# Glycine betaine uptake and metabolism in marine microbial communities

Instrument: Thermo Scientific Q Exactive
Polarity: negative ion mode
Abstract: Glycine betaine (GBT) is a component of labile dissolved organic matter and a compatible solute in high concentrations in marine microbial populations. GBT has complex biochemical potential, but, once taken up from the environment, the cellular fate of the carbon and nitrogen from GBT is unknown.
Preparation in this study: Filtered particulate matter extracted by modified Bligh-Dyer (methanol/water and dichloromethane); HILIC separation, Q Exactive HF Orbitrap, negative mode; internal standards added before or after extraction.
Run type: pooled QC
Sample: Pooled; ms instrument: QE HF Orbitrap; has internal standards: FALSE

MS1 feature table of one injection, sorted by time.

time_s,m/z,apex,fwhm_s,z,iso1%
145,82.0285,6.1e5,4,-,-
145,107.0432,6.0e5,6,-,-
145,99.0188,5.0e5,5,-,-
145,138.0662,3.3e5,7,-,-
145,108.0191,2.6e5,6,-,-
145,134.0713,2.2e5,5,-,-
146,60.8695,9.4e5,8,-,-
146,121.0508,6.6e5,5,-,-
146,157.0510,5.5e5,6,-,-
146,171.0667,5.0e5,8,-,-
146,163.0615,4.5e5,5,-,-
146,147.0666,4.5e5,6,-,-
146,199.0970,2.6e5,13,-,-
146,135.0665,2.2e5,6,-,-
147,61.0041,4.0e5,8,-,-
147,325.1858,2.3e5,12,-,-
148,187.1333,4.0e5,9,-,-
148,281.2486,1.1e5,17,-,-
149,169.0079,3.4e5,6,-,-
149,183.1019,3.0e5,9,-,-
149,281.1606,2.2e5,5,-,-
149,92.0493,1.8e5,20,-,-
149,148.0696,1.6e5,7,-,-
149,123.9008,1.4e5,4,-,-
149,149.0759,1.4e5,7,-,-
150,170.0814,4.4e5,7,-,-
151,60.8696,7.3e5,25,-,-
151,61.0171,5.5e5,4,-,-
151,61.0269,3.0e5,21,-,-
151,102.0548,1.7e5,9,-,-
151,122.9663,1.5e5,8,-,-
151,141.0911,8.4e4,11,-,-
152,150.0009,8.9e5,10,-,-
152,189.1125,1.6e5,12,-,-
152,141.0003,1.6e5,18,-,-
152,228.9315,1.5e5,11,-,-
152,137.0345,1.3e5,6,-,-
153,60.9668,9.7e5,6,-,-
153,135.0441,4.2e5,5,-,-
153,162.9591,1.9e5,8,-,-
153,154.9977,1.1e5,7,-,-
154,119.9935,1.7e5,5,-,-
155,87.0187,1.4e5,10,-,-
155,188.9386,1.2e5,11,-,-
156,120.0555,7.6e5,4,-,-
156,171.0666,5.2e5,14,-,-
156,123.0552,4.5e5,16,-,-
156,136.0505,4.4e5,11,-,-
156,81.0445,4.4e5,13,-,-
156,159.0666,4.1e5,4,-,-
156,61.0360,2.7e5,14,-,-
156,177.0772,2.5e5,30,-,-
156,61.9983,2.1e5,9,-,-
156,134.0713,1.8e5,6,-,-
156,119.0603,1.6e5,8,-,-
156,216.0887,1.0e5,7,-,-
156,123.0665,8.9e4,6,-,-
157,92.0241,9.3e5,7,-,-
157,60.9816,8.2e5,6,-,-
157,68.0129,5.1e5,7,-,-
157,111.0552,4.6e5,5,-,-
157,82.0285,4.3e5,10,-,-
157,99.0188,4.2e5,4,-,-
157,110.0347,3.6e5,5,-,-
157,76.9867,3.4e5,5,-,-
157,210.0589,2.9e5,26,-,-
157,69.0081,2.3e5,6,-,-
157,74.0234,2.3e5,17,-,-
157,97.0395,1.9e5,11,-,-
157,156.9956,1.4e5,5,-,-
157,122.0236,7.6e4,5,-,-
158,148.9999,3.9e5,7,-,-
158,167.0865,1.1e5,7,-,-
158,187.0616,1.0e5,8,-,-
160,93.0001,8.4e5,5,-,-
160,169.0861,3.0e5,5,-,-
160,215.0923,2.1e5,6,-,-
160,200.0934,1.5e5,15,-,-
161,93.0177,7.4e5,5,-,-
161,487.3058,4.0e5,5,-,-
161,569.2647,3.5e5,6,-,-
161,185.0816,3.2e5,6,-,-
161,127.0753,2.0e5,5,-,-
161,88.0391,1.9e5,7,-,-
161,111.0188,1.5e5,7,-,-
161,87.0075,1.4e5,9,-,-
161,239.1396,1.1e5,6,-,-
162,143.0703,5.0e5,9,-,-
162,157.0860,4.5e5,10,-,-
162,312.1706,4.3e5,3,-,-
162,261.1364,3.0e5,4,-,-
162,486.9224,2.8e5,3,-,-
162,161.0813,1.9e5,9,-,-
162,198.0779,1.6e5,4,-,-
162,117.0183,1.2e5,9,-,-
162,243.1599,4.3e5,4,-,-
162,129.0545,3.9e5,6,-,-
162,117.0545,2.4e5,7,-,-
162,288.1564,2.2e5,7,-,-
162,140.0093,2.2e5,6,-,-
162,60.9736,1.7e5,15,-,-
162,89.0231,1.2e5,8,-,-
163,213.0117,6.0e5,5,-,-
163,189.0772,2.5e5,9,-,-
163,227.9500,2.4e5,40,-,-
164,157.0509,4.6e5,7,-,-
164,165.0184,3.4e5,62,-,-
164,188.0927,1.1e5,6,-,-
165,150.0663,3.6e5,5,-,-
165,175.0617,2.1e5,31,-,-
165,187.0615,1.9e5,7,-,-
165,133.0396,1.8e5,14,-,-
165,228.0887,1.4e5,7,-,-
167,85.0283,3.6e5,17,-,-
167,60.9570,2.5e5,10,-,-
167,210.0779,1.4e5,7,-,-
167,186.1128,1.3e5,12,-,-
169,76.9867,2.8e5,6,-,-
169,125.0344,2.0e5,21,-,-
169,60.9743,1.5e5,7,-,-
169,72.9919,1.3e5,7,-,-
171,122.0346,2.2e5,19,-,-
171,227.9521,1.9e5,8,-,-
172,209.0450,6.6e5,6,-,-
172,68.0129,4.4e5,15,-,-
172,102.0548,2.1e5,14,-,-
173,60.9786,2.1e5,17,-,-
173,128.0090,1.0e5,15,-,-
175,116.9333,4.6e5,109,-,-
175,185.0085,1.5e5,21,-,-
175,74.9925,1.3e5,13,-,-
176,133.9906,2.5e5,19,-,-
176,123.9009,1.8e5,19,-,-
177,339.9040,6.8e5,55,-,-
177,61.0174,5.8e5,11,-,-
177,87.0187,1.7e5,24,-,-
177,122.9664,1.5e5,29,-,-
177,96.0079,1.2e5,26,-,-
177,92.0493,1.0e5,5,-,-
178,198.0778,1.7e5,14,-,-
178,99.9246,1.6e5,41,-,-
178,128.0342,1.2e5,34,-,-
181,65.0133,9.2e5,5,-,-
181,74.0234,2.1e5,8,-,-
181,96.0555,1.7e5,7,-,-
181,105.9347,9.7e4,11,-,-
182,61.0016,9.7e5,5,-,-
182,61.0268,3.0e5,17,-,-
182,189.0770,1.2e5,8,-,-
182,89.0232,1.1e5,9,-,-
183,157.0113,1.1e5,20,-,-
183,162.9591,2.3e5,51,-,-
183,137.9394,1.1e5,6,-,-
184,228.9315,2.2e5,58,-,-
185,311.1684,1.4e5,11,-,-
185,239.1398,1.3e5,19,-,-
186,194.9052,3.5e5,76,-,-
186,325.1841,9.7e4,8,-,-
187,125.0345,1.4e5,6,-,-
187,166.9565,1.0e5,18,-,-
188,132.0556,7.0e5,6,-,-
188,227.9442,2.4e5,17,-,-
188,172.0621,1.1e5,11,-,-
189,111.0551,4.4e5,5,-,-
189,80.9155,1.1e5,12,-,-
190,60.8696,7.7e5,21,-,-
191,169.0972,1.1e5,10,-,-
192,213.0731,1.6e5,6,-,-
192,96.9762,1.1e5,20,-,-
193,157.0148,6.1e5,228,-,-
193,188.9386,1.7e5,79,-,-
193,102.0548,1.2e5,25,-,-
193,146.9650,1.1e5,13,-,-
194,112.9845,1.1e5,14,-,-
196,144.0556,1.4e5,12,-,-
196,239.1059,1.2e5,7,-,-
197,61.0358,2.5e5,35,-,-
197,96.9686,1.4e5,23,-,-
197,128.0090,1.2e5,27,-,-
198,92.0493,1.5e5,55,-,-
200,61.0268,2.8e5,25,-,-
200,311.1688,1.9e5,72,-,-
200,61.0097,1.8e5,14,-,-
200,60.9731,1.6e5,9,-,-
200,122.9664,1.6e5,12,-,-
200,141.0004,1.1e5,18,-,-
201,133.0509,9.2e5,4,-,-
201,123.0552,9.1e5,4,-,-
201,130.0399,9.0e5,4,-,-
201,95.0238,8.7e5,3,-,-
201,159.0667,8.7e5,4,-,-
201,111.0552,8.6e5,4,-,-
201,118.0399,8.6e5,4,-,-
201,147.0666,8.3e5,6,-,-
201,81.0445,8.1e5,4,-,-
201,157.0510,7.8e5,5,-,-
201,171.0667,7.6e5,4,-,-
201,148.0506,7.6e5,4,-,-
201,186.0778,7.5e5,6,-,-
201,134.0349,7.5e5,4,-,-
201,150.0662,7.4e5,4,-,-
201,122.0348,7.3e5,6,-,-
201,138.0661,7.1e5,5,-,-
201,124.0504,6.8e5,4,-,-
201,107.0239,6.3e5,6,-,-
201,110.0347,6.0e5,5,-,-
201,162.0664,5.7e5,7,-,-
201,99.0187,5.5e5,4,-,-
201,65.9971,5.4e5,5,-,-
201,175.0617,5.2e5,6,-,-
201,177.0773,5.2e5,6,-,-
201,96.0555,4.7e5,4,-,-
201,98.0235,4.2e5,66,-,-
201,189.0772,3.7e5,4,-,-
201,198.0780,3.6e5,10,-,-
201,90.0085,3.5e5,3,-,-
201,173.0823,3.5e5,6,-,-
201,114.0185,3.4e5,5,-,-
201,93.0081,3.1e5,9,-,-
201,100.0392,2.4e5,6,-,-
201,74.0234,2.1e5,14,-,-
201,123.0664,2.1e5,6,-,-
201,200.0934,2.0e5,7,-,-
202,203.0929,1.1e5,7,-,-
203,325.1843,1.2e5,5,-,-
204,87.0439,6.2e5,43,-,-
204,63.9994,1.7e5,7,-,-
204,74.9926,1.2e5,11,-,-
204,134.8936,1.1e5,7,-,-
207,125.0345,3.4e5,21,-,-
208,167.0567,1.0e5,7,-,-
208,239.1128,9.2e4,8,-,-
209,110.9745,6.2e5,20,-,-
209,128.0342,1.2e5,17,-,-
210,92.0242,8.8e5,4,-,-
210,61.0024,7.0e5,14,-,-
210,120.0556,6.9e5,4,-,-
210,82.0285,6.6e5,7,-,-
210,134.0349,6.6e5,6,-,-
210,121.0508,6.4e5,4,-,-
210,163.0616,5.1e5,6,-,-
210,111.0552,5.0e5,7,-,-
210,159.0666,4.5e5,15,-,-
210,150.0663,4.4e5,9,-,-
210,124.0505,3.9e5,11,-,-
210,172.0619,2.8e5,16,-,-
210,135.0665,2.4e5,7,-,-
210,97.0395,2.2e5,9,-,-
210,216.0885,1.7e5,7,-,-
210,148.0505,4.8e5,5,-,-
210,186.0778,3.6e5,6,-,-
210,65.9971,3.2e5,6,-,-
210,76.9867,1.7e5,8,-,-
211,84.9499,5.4e5,16,-,-
211,227.9455,1.9e5,6,-,-
212,157.0510,4.6e5,8,-,-
212,107.0238,3.3e5,10,-,-
212,137.0346,2.9e5,28,-,-
212,96.0555,2.5e5,9,-,-
212,200.0936,1.3e5,8,-,-
212,96.0079,1.2e5,22,-,-
213,171.1018,1.3e5,11,-,-
214,60.9566,3.3e5,73,-,-
215,131.0352,6.5e5,12,-,-
215,133.0508,6.0e5,9,-,-
215,162.0775,2.1e5,8,-,-
215,239.1061,1.6e5,12,-,-
215,154.0864,1.2e5,11,-,-
216,186.0062,2.6e5,26,-,-
216,61.9985,2.6e5,7,-,-
216,87.0075,1.9e5,35,-,-
218,61.0269,2.5e5,12,-,-
218,93.0445,1.5e5,9,-,-
219,60.8696,8.0e5,25,-,-
220,89.0231,1.3e5,37,-,-
221,96.9588,4.1e5,9,-,-
221,72.0078,1.6e5,42,-,-
222,227.2013,1.3e5,83,-,-
223,61.0166,9.7e5,10,-,-
223,80.0105,2.0e5,46,-,-
224,61.0173,8.9e5,13,-,-
224,107.0432,4.3e5,18,-,-
224,102.0548,1.4e5,10,-,-
224,325.1841,1.6e5,10,-,-
225,171.1018,1.4e5,7,-,-
225,166.9566,1.1e5,8,-,-
226,121.0508,4.2e5,13,-,-
226,157.0510,3.8e5,8,-,-
226,186.0777,3.4e5,11,-,-
226,135.0666,1.9e5,7,-,-
226,213.0889,1.5e5,9,-,-
227,172.9571,1.0e5,22,-,-
228,144.0556,1.8e5,9,-,-
228,119.0603,1.5e5,9,-,-
228,210.0779,1.4e5,9,-,-
229,227.9391,1.9e5,6,-,-
229,122.9664,1.5e5,10,-,-
229,168.9984,1.4e5,20,-,-
229,157.0115,9.1e4,14,-,-
230,65.0133,6.5e5,7,-,-
230,148.0506,3.6e5,10,-,-
230,175.0616,2.5e5,11,-,-
230,96.0555,2.4e5,8,-,-
230,65.9971,1.8e5,5,-,-
230,239.1397,1.7e5,39,-,-
231,114.9350,7.0e5,4,-,-
231,213.0117,1.9e5,8,-,-
231,122.0347,1.4e5,10,-,-
231,128.0342,1.1e5,8,-,-
233,132.0556,6.6e5,4,-,-
233,154.0864,1.5e5,36,-,-
233,325.1844,1.3e5,5,-,-
234,61.0270,3.1e5,18,-,-
234,80.9155,1.4e5,12,-,-
235,103.0389,1.6e5,19,-,-
236,61.1144,8.1e5,50,-,-
236,60.8696,8.0e5,7,-,-
236,61.0023,5.4e5,6,-,-
236,227.9424,2.4e5,50,-,-
238,114.9351,7.9e5,24,-,-
238,60.9737,1.5e5,16,-,-
240,130.0399,9.7e5,6,-,-
240,105.0446,9.6e5,7,-,-
240,171.0667,8.9e5,6,-,-
240,131.0352,8.8e5,6,-,-
240,133.0508,8.5e5,7,-,-
240,118.0399,8.0e5,8,-,-
240,159.0666,7.0e5,7,-,-
240,157.0510,6.9e5,7,-,-
240,147.0666,6.4e5,10,-,-
240,144.0557,4.5e5,8,-,-
240,90.0085,4.3e5,6,-,-
240,198.0779,4.2e5,10,-,-
240,185.0825,3.6e5,7,-,-
240,146.0713,3.6e5,9,-,-
240,177.0774,3.3e5,7,-,-
240,135.0665,3.0e5,7,-,-
240,239.1058,1.8e5,7,-,-
241,148.0506,7.2e5,6,-,-
241,136.0505,7.2e5,9,-,-
241,163.0616,7.0e5,9,-,-
241,186.0778,6.8e5,7,-,-
241,123.0552,6.3e5,8,-,-
241,134.0349,6.3e5,9,-,-
241,150.0662,5.0e5,6,-,-
241,173.0824,4.0e5,7,-,-
241,137.9394,1.6e5,17,-,-
242,68.0129,9.3e5,5,-,-
242,111.0552,6.8e5,10,-,-
242,82.0286,6.0e5,7,-,-
242,66.0085,5.9e5,7,-,-
242,81.0445,5.9e5,7,-,-
242,138.0662,5.3e5,10,-,-
242,99.0188,5.1e5,7,-,-
242,122.0348,4.6e5,12,-,-
242,107.0239,4.5e5,8,-,-
242,95.0238,4.4e5,7,-,-
242,65.9971,4.2e5,13,-,-
242,110.0347,4.0e5,13,-,-
242,124.0505,3.9e5,9,-,-
242,161.0825,3.4e5,5,-,-
242,134.0713,3.3e5,7,-,-
242,108.0555,2.8e5,6,-,-
242,149.0459,2.4e5,8,-,-
242,94.0286,9.9e4,7,-,-
242,96.0078,8.9e4,7,-,-
244,87.0187,1.2e5,9,-,-
244,129.0546,8.3e4,7,-,-
244,100.0028,8.3e4,10,-,-
245,60.9796,2.9e5,9,-,-
245,316.7389,2.5e5,7,-,-
245,121.0396,2.3e5,9,-,-
245,213.0729,1.7e5,9,-,-
245,111.0188,1.6e5,26,-,-
245,215.8373,1.1e5,9,-,-
248,239.1398,1.4e5,8,-,-
250,74.0234,1.6e5,5,-,-
251,61.9910,3.8e5,18,-,-
251,316.9210,1.8e5,7,-,-
252,161.9127,3.2e5,11,-,-
252,249.8931,1.8e5,12,-,-
252,222.8738,1.3e5,8,-,-
252,401.8984,1.0e5,7,-,-
252,248.8934,6.2e5,9,-,-
252,250.8916,3.2e5,8,-,-
252,186.9050,2.5e5,11,-,-
252,231.9433,1.4e5,16,-,-
252,225.9262,1.1e5,6,-,-
253,63.9912,3.5e5,18,-,-
254,62.9842,1.8e5,15,-,-
254,251.8898,1.5e5,6,-,-
256,60.9667,9.6e5,17,-,-
256,115.0752,4.7e5,297,-,-
256,129.0546,1.3e5,10,-,-
257,87.0188,1.8e5,12,-,-
257,336.3272,1.5e5,6,-,-
258,61.0173,5.6e5,17,-,-
258,61.0268,3.0e5,47,-,-
258,115.0389,3.0e5,31,-,-
258,214.0799,1.9e5,40,-,-
